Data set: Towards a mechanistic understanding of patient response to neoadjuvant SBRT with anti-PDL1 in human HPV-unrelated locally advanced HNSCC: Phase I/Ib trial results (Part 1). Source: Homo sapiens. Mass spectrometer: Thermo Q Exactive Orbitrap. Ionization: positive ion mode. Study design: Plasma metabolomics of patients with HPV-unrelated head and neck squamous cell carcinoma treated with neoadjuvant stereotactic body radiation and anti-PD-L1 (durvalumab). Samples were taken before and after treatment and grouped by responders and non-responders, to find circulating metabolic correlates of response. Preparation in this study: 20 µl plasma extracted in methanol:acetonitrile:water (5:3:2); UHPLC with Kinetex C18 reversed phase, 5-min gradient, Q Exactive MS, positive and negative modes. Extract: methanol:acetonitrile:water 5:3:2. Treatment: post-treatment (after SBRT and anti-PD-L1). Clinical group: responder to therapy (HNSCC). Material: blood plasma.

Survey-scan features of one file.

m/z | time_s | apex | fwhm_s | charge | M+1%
200.201 | 140 | 1.1e4 | 18 | - | -
299.061 | 140 | 9.5e3 | 4 | - | -
538.149 | 140 | 8.1e3 | 22 | - | -
366.373 | 140 | 7.1e3 | 5 | - | -
130.098 | 140 | 6.0e3 | 5 | - | -
253.227 | 140 | 2.7e4 | 5 | - | -
219.174 | 140 | 1.6e4 | 3 | - | -
340.357 | 140 | 8.0e3 | 3 | - | -
216.088 | 140 | 6.6e3 | 3 | - | -
745.556 | 140 | 6.5e3 | 4 | - | -
105.043 | 141 | 1.3e5 | 3 | - | -
279.159 | 141 | 1.1e5 | 3 | 1 | 12
86.097 | 141 | 4.6e4 | 4 | - | -
301.141 | 141 | 2.8e4 | 2 | - | -
122.925 | 141 | 2.0e4 | 7 | - | -
190.050 | 141 | 1.8e4 | 2 | - | -
272.258 | 141 | 1.5e4 | 6 | - | -
209.103 | 141 | 9.6e3 | 14 | - | -
669.175 | 141 | 9.3e3 | 12 | - | -
241.074 | 141 | 9.1e3 | 4 | - | -
281.052 | 141 | 8.2e3 | 3 | - | -
248.059 | 141 | 7.8e3 | 17 | - | -
150.077 | 141 | 7.4e3 | 5 | - | -
230.103 | 141 | 7.4e3 | 4 | - | -
120.081 | 141 | 6.9e3 | 7 | - | -
149.023 | 141 | 8.4e4 | 3 | - | -
205.086 | 141 | 1.9e4 | 3 | - | -
372.347 | 141 | 1.2e4 | 3 | - | -
299.079 | 141 | 1.1e4 | 39 | - | -
356.070 | 141 | 8.2e3 | 11 | - | -
132.085 | 141 | 7.1e3 | 3 | - | -
121.064 | 142 | 1.3e5 | 17 | - | -
108.056 | 142 | 1.2e5 | 16 | - | -
83.040 | 142 | 2.5e4 | 4 | - | -
83.081 | 142 | 1.8e4 | 8 | - | -
122.059 | 142 | 1.5e4 | 3 | - | -
136.075 | 142 | 1.3e4 | 7 | - | -
134.045 | 142 | 1.3e4 | 4 | - | -
158.056 | 142 | 1.1e4 | 24 | - | -
83.037 | 142 | 1.1e4 | 4 | - | -
269.107 | 142 | 1.0e4 | 37 | - | -
219.107 | 142 | 1.0e4 | 4 | - | -
184.957 | 142 | 1.0e4 | 11 | - | -
169.072 | 142 | 9.8e3 | 3 | - | -
196.091 | 142 | 9.7e3 | 6 | - | -
147.079 | 142 | 8.9e3 | 3 | - | -
101.048 | 142 | 8.6e3 | 3 | - | -
140.036 | 142 | 8.4e3 | 6 | - | -
186.131 | 142 | 8.0e3 | 7 | - | -
86.072 | 142 | 7.6e3 | 5 | - | -
154.050 | 142 | 7.0e3 | 4 | - | -
156.102 | 142 | 6.9e3 | 3 | - | -
144.138 | 142 | 6.9e3 | 5 | - | -
178.097 | 142 | 6.8e3 | 2 | - | -
168.065 | 142 | 9.6e3 | 32 | - | -
118.065 | 142 | 9.3e3 | 3 | - | -
85.053 | 142 | 7.5e3 | 11 | - | -
140.126 | 142 | 7.3e3 | 5 | - | -
282.279 | 142 | 6.4e3 | 3 | - | -
326.378 | 142 | 3.3e4 | 3 | - | -
136.076 | 143 | 1.5e4 | 9 | - | -
73.077 | 143 | 9.5e3 | 14 | - | -
284.331 | 143 | 2.3e4 | 4 | - | -
135.003 | 143 | 1.5e4 | 32 | - | -
119.082 | 143 | 1.2e4 | 10 | - | -
194.140 | 143 | 8.6e3 | 3 | - | -
81.018 | 143 | 7.7e3 | 28 | - | -
746.604 | 143 | 7.4e3 | 4 | - | -
783.067 | 143 | 6.9e3 | 3 | - | -
192.124 | 143 | 6.5e3 | 3 | - | -
104.107 | 144 | 2.7e5 | 3 | - | -
114.103 | 144 | 9.4e3 | 11 | - | -
156.065 | 144 | 9.0e3 | 20 | - | -
531.407 | 144 | 7.9e3 | 3 | - | -
171.138 | 144 | 9.8e3 | 6 | - | -
814.685 | 144 | 7.9e3 | 3 | - | -
630.192 | 145 | 7.1e3 | 4 | - | -
112.063 | 145 | 7.7e4 | 11 | - | -
83.081 | 145 | 2.1e4 | 7 | - | -
146.081 | 145 | 1.4e4 | 22 | - | -
281.052 | 145 | 1.2e4 | 3 | - | -
374.098 | 145 | 1.2e4 | 7 | - | -
391.284 | 145 | 9.6e3 | 10 | - | -
114.043 | 145 | 9.4e3 | 8 | - | -
89.060 | 145 | 9.1e3 | 6 | - | -
299.061 | 145 | 8.8e3 | 3 | - | -
152.045 | 145 | 8.2e3 | 8 | - | -
204.124 | 145 | 7.6e3 | 4 | - | -
83.487 | 146 | 2.3e4 | 4 | - | -
754.534 | 146 | 1.1e4 | 4 | - | -
796.074 | 146 | 9.9e3 | 5 | - | -
124.076 | 146 | 9.4e3 | 21 | - | -
689.558 | 146 | 8.5e3 | 3 | - | -
67.030 | 146 | 7.3e3 | 12 | - | -
192.088 | 146 | 7.2e3 | 6 | - | -
102.044 | 146 | 5.5e3 | 6 | - | -
76.059 | 147 | 1.7e4 | 5 | - | -
115.076 | 147 | 1.1e4 | 15 | - | -
87.045 | 147 | 9.3e3 | 19 | - | -
127.062 | 147 | 8.8e3 | 5 | - | -
119.053 | 147 | 7.4e3 | 7 | - | -
180.065 | 147 | 7.2e3 | 8 | - | -
154.093 | 147 | 5.5e3 | 2 | - | -
73.049 | 147 | 1.2e4 | 10 | - | -
103.087 | 147 | 1.2e4 | 6 | - | -
166.061 | 147 | 1.0e4 | 17 | - | -
160.080 | 147 | 9.3e3 | 13 | - | -
169.072 | 147 | 8.7e3 | 7 | - | -
83.037 | 147 | 7.9e3 | 3 | - | -
178.097 | 147 | 6.3e3 | 5 | - | -
121.975 | 148 | 1.2e4 | 9 | - | -
91.051 | 148 | 7.6e3 | 4 | - | -
112.059 | 148 | 6.2e3 | 5 | - | -
480.156 | 148 | 1.3e4 | 2 | - | -
169.108 | 148 | 1.0e4 | 21 | - | -
390.112 | 148 | 6.7e3 | 6 | - | -
86.037 | 148 | 9.2e3 | 16 | - | -
118.065 | 148 | 9.0e3 | 5 | - | -
102.068 | 148 | 8.1e3 | 15 | - | -
86.072 | 148 | 8.0e3 | 5 | - | -
356.069 | 148 | 7.8e3 | 4 | - | -
132.085 | 148 | 7.6e3 | 5 | - | -
70.041 | 148 | 7.1e3 | 3 | - | -
100.113 | 148 | 6.6e3 | 4 | - | -
116.046 | 149 | 1.2e4 | 15 | - | -
140.035 | 149 | 6.5e3 | 4 | - | -
136.075 | 149 | 1.2e4 | 7 | - | -
465.128 | 149 | 1.1e4 | 22 | - | -
160.097 | 149 | 5.7e3 | 3 | - | -
170.096 | 150 | 9.4e3 | 9 | - | -
189.113 | 150 | 8.5e3 | 12 | - | -
241.074 | 150 | 9.8e3 | 13 | - | -
215.128 | 150 | 8.1e3 | 27 | - | -
167.081 | 150 | 5.6e3 | 6 | - | -
181.085 | 152 | 1.1e4 | 8 | - | -
105.111 | 152 | 2.4e4 | 4 | - | -
122.925 | 152 | 1.5e4 | 8 | - | -
342.336 | 152 | 9.4e3 | 3 | - | -
171.138 | 152 | 7.2e3 | 6 | - | -
137.107 | 152 | 6.8e3 | 4 | - | -
157.080 | 152 | 6.4e3 | 4 | - | -
324.326 | 152 | 1.7e5 | 3 | 1 | 22
654.331 | 152 | 1.2e5 | 2 | 1 | 35
637.304 | 152 | 7.8e4 | 1 | 1 | 46
659.286 | 152 | 4.2e4 | 2 | - | -
343.295 | 152 | 2.9e4 | 6 | - | -
610.183 | 152 | 2.9e4 | 18 | 1 | 47
682.362 | 152 | 2.8e4 | 1 | - | -
145.985 | 152 | 1.0e4 | 16 | - | -
736.574 | 152 | 1.0e4 | 16 | - | -
279.231 | 152 | 7.9e3 | 3 | - | -
189.077 | 152 | 7.8e3 | 8 | - | -
429.088 | 152 | 7.6e3 | 6 | - | -
79.042 | 152 | 7.1e3 | 11 | - | -
112.063 | 153 | 7.5e4 | 5 | - | -
113.060 | 153 | 5.8e4 | 9 | - | -
136.075 | 153 | 1.2e4 | 5 | - | -
127.062 | 153 | 7.5e3 | 4 | - | -
203.092 | 153 | 7.0e3 | 4 | - | -
82.042 | 153 | 6.9e3 | 4 | - | -
216.088 | 153 | 6.7e3 | 6 | - | -
281.051 | 153 | 1.0e4 | 5 | - | -
162.077 | 153 | 9.0e3 | 10 | - | -
669.174 | 153 | 8.5e3 | 8 | - | -
85.053 | 153 | 8.0e3 | 4 | - | -
89.060 | 155 | 5.5e3 | 2 | - | -
675.675 | 155 | 7.8e4 | 3 | 1 | 46
428.373 | 155 | 5.6e4 | 2 | 1 | 31
321.315 | 155 | 2.1e4 | 3 | - | -
360.323 | 155 | 1.4e4 | 2 | - | -
482.324 | 155 | 1.2e4 | 14 | - | -
424.363 | 155 | 1.4e4 | 5 | - | -
268.263 | 155 | 1.3e4 | 9 | - | -
776.606 | 155 | 1.2e4 | 10 | - | -
521.343 | 155 | 1.2e4 | 2 | - | -
118.065 | 155 | 1.1e4 | 11 | - | -
132.066 | 155 | 1.1e4 | 30 | - | -
831.569 | 155 | 1.0e4 | 2 | - | -
282.279 | 155 | 7.5e3 | 6 | - | -
172.169 | 155 | 6.2e3 | 3 | - | -
213.142 | 155 | 6.1e3 | 6 | - | -
170.081 | 156 | 1.1e4 | 30 | - | -
168.113 | 156 | 8.2e3 | 5 | - | -
299.061 | 156 | 6.8e3 | 8 | - | -
105.043 | 156 | 1.7e5 | 4 | - | -
82.946 | 156 | 2.8e4 | 28 | - | -
796.075 | 156 | 1.6e4 | 6 | - | -
454.389 | 156 | 1.4e4 | 2 | - | -
112.896 | 156 | 1.3e4 | 7 | - | -
829.553 | 156 | 1.2e4 | 18 | - | -
312.326 | 156 | 1.2e4 | 2 | - | -
228.196 | 156 | 1.0e4 | 3 | - | -
129.102 | 156 | 8.0e3 | 5 | - | -
108.056 | 157 | 8.7e4 | 3 | - | -
83.041 | 157 | 1.1e4 | 5 | - | -
600.467 | 157 | 8.4e3 | 2 | - | -
82.638 | 157 | 2.4e4 | 7 | - | -
83.487 | 157 | 2.2e4 | 5 | - | -
468.389 | 158 | 1.4e4 | 5 | - | -
136.075 | 158 | 1.4e4 | 12 | - | -
219.107 | 158 | 9.3e3 | 4 | - | -
115.070 | 158 | 7.6e3 | 10 | - | -
281.051 | 158 | 7.0e3 | 4 | - | -
131.053 | 158 | 1.5e4 | 10 | - | -
595.135 | 158 | 1.1e4 | 24 | - | -
172.169 | 158 | 1.1e4 | 3 | - | -
154.134 | 158 | 9.8e3 | 5 | - | -
156.065 | 158 | 8.7e3 | 16 | - | -
100.027 | 158 | 7.8e3 | 6 | - | -
162.077 | 158 | 7.6e3 | 3 | - | -
161.078 | 158 | 7.5e3 | 5 | - | -
380.337 | 159 | 1.8e4 | 3 | - | -
400.378 | 159 | 1.6e4 | 3 | - | -
341.266 | 159 | 1.5e4 | 2 | - | -
793.556 | 159 | 1.2e4 | 8 | - | -
224.067 | 159 | 1.2e4 | 32 | - | -
702.561 | 159 | 1.1e4 | 12 | - | -
85.062 | 159 | 8.9e3 | 21 | - | -
257.114 | 159 | 8.8e3 | 4 | - | -
750.590 | 159 | 8.7e3 | 4 | - | -
178.081 | 159 | 7.6e3 | 3 | - | -
151.087 | 159 | 7.2e3 | 4 | - | -
336.310 | 159 | 1.4e4 | 4 | - | -
297.241 | 159 | 1.3e4 | 2 | - | -
166.086 | 159 | 9.5e3 | 14 | - | -
113.060 | 160 | 3.9e4 | 2 | - | -
542.321 | 160 | 1.1e4 | 8 | - | -
143.045 | 160 | 8.2e3 | 5 | - | -
132.987 | 160 | 6.5e3 | 4 | - | -
90.977 | 160 | 4.8e4 | 16 | - | -
701.558 | 160 | 2.8e4 | 15 | - | -
795.572 | 160 | 1.6e4 | 14 | - | -
114.103 | 160 | 1.4e4 | 22 | - | -
346.009 | 160 | 1.3e4 | 8 | - | -
100.113 | 160 | 1.1e4 | 8 | - | -
112.896 | 160 | 1.1e4 | 3 | - | -
834.598 | 160 | 9.8e3 | 3 | - | -
281.165 | 160 | 8.5e3 | 3 | - | -
113.091 | 160 | 7.6e3 | 4 | - | -
84.045 | 161 | 2.2e5 | 13 | - | -
115.039 | 161 | 1.1e4 | 17 | - | -
140.037 | 161 | 7.4e3 | 3 | - | -
113.060 | 161 | 5.0e4 | 3 | - | -
160.080 | 161 | 9.2e3 | 3 | - | -
465.128 | 161 | 8.7e3 | 7 | - | -
81.018 | 161 | 7.7e3 | 3 | - | -
352.320 | 162 | 3.2e4 | 2 | - | -
103.087 | 162 | 1.3e4 | 14 | - | -
158.964 | 162 | 1.2e4 | 8 | - | -
131.534 | 162 | 1.1e4 | 10 | - | -
374.302 | 162 | 1.1e4 | 3 | - | -
104.107 | 162 | 2.0e5 | 2 | - | -
482.405 | 163 | 2.0e4 | 4 | - | -
83.040 | 163 | 1.9e4 | 11 | - | -
526.431 | 163 | 1.9e4 | 4 | - | -
438.378 | 163 | 1.8e4 | 4 | - | -
783.067 | 163 | 1.6e4 | 4 | - | -
570.457 | 163 | 1.3e4 | 2 | - | -
725.556 | 163 | 1.0e4 | 10 | - | -
394.352 | 163 | 1.6e4 | 5 | - | -
150.077 | 163 | 7.5e3 | 4 | - | -
115.076 | 163 | 8.8e3 | 4 | - | -
248.059 | 163 | 8.2e3 | 2 | - | -
554.175 | 164 | 5.1e4 | 4 | 1 | 55
113.060 | 164 | 4.7e4 | 7 | - | -
83.487 | 164 | 1.8e4 | 3 | - | -
169.145 | 164 | 9.7e3 | 9 | - | -
356.070 | 164 | 9.1e3 | 5 | - | -
669.174 | 164 | 8.1e3 | 7 | - | -
281.051 | 164 | 8.2e3 | 2 | - | -
264.090 | 165 | 2.0e4 | 5 | - | -
203.093 | 165 | 8.8e3 | 4 | - | -
186.131 | 165 | 7.3e3 | 4 | - | -
281.247 | 165 | 2.3e4 | 2 | - | -
96.922 | 165 | 1.5e4 | 17 | - | -
121.975 | 165 | 1.4e4 | 24 | - | -
86.084 | 165 | 1.1e4 | 19 | - | -
222.098 | 165 | 9.8e3 | 5 | - | -
154.134 | 165 | 7.8e3 | 4 | - | -
282.279 | 165 | 7.5e3 | 4 | - | -
127.123 | 165 | 7.0e3 | 3 | - | -
257.114 | 165 | 1.2e4 | 12 | - | -
168.113 | 165 | 9.0e3 | 8 | - | -
213.142 | 165 | 8.1e3 | 4 | - | -
213.983 | 165 | 7.4e3 | 6 | - | -
179.056 | 166 | 9.8e3 | 7 | - | -
127.062 | 166 | 9.2e3 | 12 | - | -
465.128 | 166 | 9.0e3 | 2 | - | -
196.091 | 166 | 8.9e3 | 4 | - | -
241.119 | 166 | 8.1e3 | 4 | - | -
840.524 | 166 | 2.0e4 | 12 | - | -
108.081 | 166 | 1.9e4 | 4 | - | -
100.113 | 166 | 1.4e4 | 4 | - | -
116.053 | 166 | 9.0e3 | 8 | - | -
172.170 | 166 | 7.8e3 | 3 | - | -
234.098 | 167 | 1.2e4 | 23 | - | -
125.059 | 167 | 1.1e4 | 4 | - | -
151.069 | 167 | 1.1e4 | 6 | - | -
99.019 | 167 | 7.5e3 | 4 | - | -
542.321 | 167 | 9.0e3 | 4 | - | -
154.093 | 167 | 1.0e4 | 3 | - | -
121.051 | 167 | 9.5e3 | 4 | - | -
178.081 | 167 | 9.0e3 | 3 | - | -
189.101 | 167 | 8.7e3 | 5 | - | -
281.051 | 167 | 8.6e3 | 8 | - | -
140.127 | 167 | 8.4e3 | 9 | - | -
202.072 | 167 | 7.5e3 | 3 | - | -
94.041 | 167 | 6.8e3 | 5 | - | -
269.226 | 168 | 6.8e4 | 2 | - | -
82.639 | 168 | 3.5e4 | 2 | - | -
83.081 | 168 | 2.6e4 | 10 | - | -
105.111 | 168 | 1.7e4 | 4 | - | -
725.555 | 168 | 1.2e4 | 2 | - | -
85.062 | 168 | 1.2e4 | 5 | - | -
194.140 | 168 | 1.1e4 | 16 | - | -
228.232 | 168 | 1.1e4 | 35 | - | -
146.081 | 168 | 8.4e3 | 10 | - | -
201.101 | 169 | 1.1e4 | 2 | - | -
189.077 | 169 | 1.1e4 | 3 | - | -
180.113 | 169 | 8.9e3 | 6 | - | -
125.035 | 169 | 8.5e3 | 3 | - | -
149.090 | 169 | 8.2e3 | 6 | - | -
143.034 | 169 | 5.6e4 | 8 | - | -
127.039 | 169 | 5.2e4 | 15 | - | -
611.167 | 169 | 1.4e4 | 13 | - | -
356.069 | 169 | 1.2e4 | 4 | - | -
85.053 | 169 | 8.9e3 | 6 | - | -
245.114 | 169 | 8.5e3 | 8 | - | -
253.216 | 169 | 6.9e3 | 4 | - | -
223.988 | 169 | 1.8e4 | 23 | - | -
346.009 | 169 | 1.1e4 | 2 | - | -
230.103 | 169 | 1.1e4 | 9 | - | -
153.066 | 170 | 1.4e4 | 30 | - | -
97.053 | 170 | 1.2e4 | 4 | - | -
123.069 | 170 | 9.4e3 | 9 | - | -
281.247 | 170 | 7.3e3 | 2 | - | -
762.591 | 170 | 1.2e5 | 15 | - | -
804.550 | 170 | 1.1e5 | 15 | - | -
788.608 | 170 | 1.1e5 | 2 | - | -
756.552 | 170 | 5.4e4 | 5 | - | -
732.553 | 170 | 3.6e4 | 19 | - | -
524.371 | 170 | 2.5e4 | 15 | - | -
523.358 | 170 | 2.4e4 | 10 | - | -
480.308 | 170 | 1.9e4 | 8 | - | -
83.041 | 170 | 1.7e4 | 3 | - | -
521.343 | 170 | 1.6e4 | 18 | - | -
771.571 | 170 | 1.5e4 | 14 | - | -
179.129 | 170 | 1.4e4 | 17 | - | -
811.600 | 170 | 1.4e4 | 23 | - | -
702.562 | 170 | 1.3e4 | 14 | - | -
675.542 | 170 | 1.2e4 | 20 | - | -
785.651 | 170 | 1.2e4 | 4 | - | -
793.557 | 170 | 1.2e4 | 3 | - | -
119.090 | 170 | 1.0e4 | 6 | - | -
482.324 | 170 | 1.0e4 | 7 | - | -
241.074 | 171 | 1.1e4 | 9 | - | -
72.058 | 171 | 9.1e3 | 7 | - | -
766.572 | 171 | 1.7e4 | 14 | - | -
354.336 | 171 | 1.2e4 | 2 | - | -
185.941 | 171 | 1.0e4 | 17 | - | -
429.372 | 172 | 1.1e4 | 6 | - | -
612.167 | 172 | 8.7e3 | 4 | - | -
555.176 | 172 | 8.6e3 | 6 | - | -
178.081 | 172 | 6.5e3 | 3 | - | -
113.060 | 172 | 4.6e4 | 4 | - | -
103.087 | 172 | 1.3e4 | 8 | - | -
115.076 | 172 | 1.1e4 | 9 | - | -
70.041 | 172 | 1.1e4 | 22 | - | -
89.507 | 172 | 1.1e4 | 4 | - | -
114.079 | 173 | 9.8e3 | 2 | - | -
85.048 | 173 | 1.3e4 | 34 | - | -
736.574 | 173 | 1.1e4 | 7 | - | -
137.107 | 173 | 1.0e4 | 5 | - | -
87.045 | 173 | 8.1e3 | 11 | - | -
96.922 | 174 | 1.3e4 | 6 | - | -
122.925 | 174 | 1.1e4 | 4 | - | -
224.067 | 174 | 1.1e4 | 7 | - | -
100.113 | 174 | 9.5e3 | 8 | - | -
111.021 | 174 | 9.2e3 | 3 | - | -
160.097 | 174 | 7.6e3 | 4 | - | -
256.263 | 174 | 6.5e4 | 2 | 1 | 29
763.593 | 174 | 2.1e4 | 19 | - | -
164.093 | 174 | 1.4e4 | 3 | - | -
785.651 | 174 | 1.4e4 | 4 | - | -
227.104 | 174 | 1.2e4 | 19 | - | -
127.106 | 174 | 1.2e4 | 14 | - | -
783.066 | 174 | 1.2e4 | 5 | - | -
164.069 | 174 | 1.1e4 | 2 | - | -
139.123 | 174 | 1.0e4 | 3 | - | -
452.394 | 174 | 1.0e4 | 2 | - | -
70.030 | 174 | 1.0e4 | 5 | - | -
540.446 | 174 | 8.1e3 | 2 | - | -
184.073 | 175 | 3.6e4 | 9 | - | -
370.355 | 175 | 2.1e4 | 5 | - | -
830.564 | 175 | 2.0e4 | 10 | - | -
776.606 | 175 | 1.6e4 | 10 | - | -
178.097 | 175 | 1.1e4 | 12 | - | -
754.533 | 175 | 9.8e3 | 2 | - | -
234.098 | 175 | 1.1e4 | 8 | - | -
132.066 | 175 | 1.1e4 | 10 | - | -
